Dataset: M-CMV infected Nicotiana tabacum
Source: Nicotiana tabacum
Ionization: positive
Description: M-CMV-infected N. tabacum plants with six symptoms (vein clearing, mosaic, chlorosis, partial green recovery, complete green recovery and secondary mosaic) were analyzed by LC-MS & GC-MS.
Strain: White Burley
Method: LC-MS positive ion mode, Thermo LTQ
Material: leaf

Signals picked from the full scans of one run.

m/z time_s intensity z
268.9 33 1.2e4 -
545.6 33 1.1e4 -
654.9 33 1.1e4 -
728.8 33 1.1e4 -
482.2 33 1.0e4 -
470.9 33 9.2e3 -
216.9 34 4.3e4 -
332.6 34 2.9e4 -
531.0 34 2.2e4 -
460.0 34 2.0e4 -
515.9 34 2.0e4 -
231.1 34 1.9e4 -
254.5 34 1.9e4 -
445.1 34 1.8e4 -
302.8 34 1.8e4 -
675.8 34 1.7e4 -
572.1 34 1.7e4 -
731.9 34 1.6e4 -
643.1 34 1.5e4 -
466.1 34 1.5e4 -
418.7 34 1.4e4 -
568.4 34 1.3e4 -
812.3 34 1.2e4 -
715.2 34 1.2e4 -
210.0 34 1.2e4 -
632.2 34 1.1e4 -
711.2 34 1.0e4 -
803.7 34 9.1e3 -
823.3 34 9.1e3 -
304.7 34 3.3e4 -
644.1 34 2.9e4 -
795.0 34 2.3e4 -
774.0 34 2.1e4 -
749.3 34 1.6e4 -
646.0 34 1.5e4 -
499.0 34 1.4e4 -
580.9 34 1.4e4 -
762.0 34 1.4e4 -
618.0 34 1.3e4 -
547.0 34 1.3e4 -
629.1 34 1.3e4 -
647.0 34 1.2e4 -
712.1 34 1.1e4 -
719.9 34 1.1e4 -
828.9 34 1.1e4 -
639.4 34 9.9e3 -
717.0 34 9.9e3 -
582.7 34 9.9e3 -
623.9 35 9.1e3 -
186.9 35 4.1e4 -
317.2 35 4.0e4 1
520.9 35 3.7e4 1
284.7 35 3.0e4 -
300.9 35 2.7e4 -
550.9 35 2.4e4 -
173.0 35 2.4e4 -
437.0 35 1.6e4 -
690.8 35 1.5e4 -
564.9 35 1.4e4 1
522.9 35 1.3e4 -
567.0 35 1.2e4 -
734.0 35 1.1e4 -
719.2 35 1.1e4 -
502.9 35 1.0e4 -
831.0 35 9.3e3 -
518.7 36 5.4e4 -
519.9 36 3.3e4 -
604.7 36 3.2e4 -
451.0 36 3.1e4 -
602.8 36 3.1e4 1
239.0 36 3.0e4 -
298.8 36 2.9e4 -
253.0 36 2.6e4 -
536.9 36 2.3e4 -
435.0 36 1.9e4 -
453.1 36 1.6e4 -
649.8 36 1.6e4 -
778.9 36 1.6e4 -
553.0 36 1.5e4 -
732.7 36 1.4e4 -
648.3 36 1.3e4 -
650.8 36 1.3e4 -
620.0 36 1.3e4 -
666.8 36 1.2e4 -
820.8 36 1.2e4 -
352.2 36 1.1e4 -
720.8 36 1.1e4 -
756.1 36 1.1e4 -
534.8 36 3.7e4 1
770.7 36 2.0e4 1
688.7 36 1.8e4 -
772.8 36 1.6e4 1
984.6 36 1.5e4 -
821.9 36 1.3e4 -
872.7 36 1.2e4 -
664.7 36 1.2e4 -
832.8 36 1.2e4 -
888.9 36 1.1e4 -
703.6 36 9.9e3 -
668.1 36 9.6e3 -
864.9 36 9.1e3 -
323.0 37 5.3e4 1
518.9 37 4.7e4 -
588.7 37 4.3e4 -
672.5 37 3.0e4 -
686.6 37 2.4e4 -
422.9 37 2.0e4 -
626.1 37 1.9e4 1
325.2 37 1.8e4 -
339.1 37 1.7e4 -
594.2 37 1.7e4 -
724.7 37 1.7e4 -
472.8 37 1.6e4 -
576.8 37 1.5e4 -
372.9 37 1.3e4 -
726.0 37 1.2e4 -
818.7 37 1.2e4 1
856.9 37 1.2e4 -
540.9 37 1.2e4 -
978.7 37 1.2e4 -
912.7 37 1.0e4 -
816.6 37 1.0e4 -
841.8 37 1.0e4 -
456.8 37 9.9e3 -
636.6 37 9.7e3 -
640.8 37 9.3e3 -
990.0 37 9.0e3 -
740.6 37 5.3e4 1
574.7 37 5.1e4 -
656.6 37 4.6e4 1
658.7 37 4.5e4 1
742.7 37 4.1e4 -
704.5 37 2.8e4 -
756.7 37 2.6e4 -
826.6 37 2.6e4 -
726.8 37 2.1e4 -
506.9 37 2.1e4 -
590.7 37 2.0e4 -
842.5 37 1.8e4 -
854.7 37 1.8e4 -
810.5 37 1.7e4 -
660.6 37 1.7e4 -
624.9 37 1.7e4 -
856.5 37 1.7e4 -
758.7 37 1.6e4 -
744.7 37 1.5e4 -
852.5 37 1.5e4 -
388.9 37 1.4e4 -
885.9 37 1.4e4 -
707.8 37 1.2e4 -
791.9 37 1.1e4 -
914.1 37 1.0e4 -
808.7 37 1.0e4 -
940.7 37 1.0e4 -
892.4 37 9.0e3 -
908.5 37 2.7e4 1
824.5 37 2.4e4 1
910.5 37 2.4e4 -
924.5 37 2.0e4 1
578.7 37 1.5e4 -
767.8 37 1.4e4 -
800.8 37 1.3e4 -
828.7 37 1.1e4 -
992.7 37 1.1e4 -
976.4 37 1.1e4 -
760.9 37 9.9e3 -
993.3 37 9.9e3 -
958.6 37 9.5e3 1
878.5 38 5.1e4 1
880.5 38 5.0e4 1
716.6 38 5.0e4 -
632.7 38 4.9e4 -
442.8 38 4.5e4 -
426.9 38 4.4e4 -
296.9 38 4.1e4 -
714.5 38 3.3e4 1
212.9 38 3.2e4 -
718.8 38 3.2e4 -
630.6 38 3.2e4 1
634.8 38 3.2e4 -
528.8 38 2.9e4 -
709.9 38 2.6e4 -
694.6 38 2.6e4 -
837.7 38 2.6e4 -
802.6 38 2.5e4 -
512.9 38 2.4e4 -
882.6 38 2.4e4 1
680.6 38 2.2e4 -
967.6 38 2.2e4 1
963.6 38 2.1e4 -
696.7 38 2.0e4 -
840.7 38 1.9e4 -
764.7 38 1.7e4 1
839.8 38 1.7e4 -
932.3 38 1.6e4 -
970.5 38 1.6e4 -
108.9 38 1.6e4 -
755.6 38 1.5e4 -
921.6 38 1.5e4 -
920.6 38 1.5e4 -
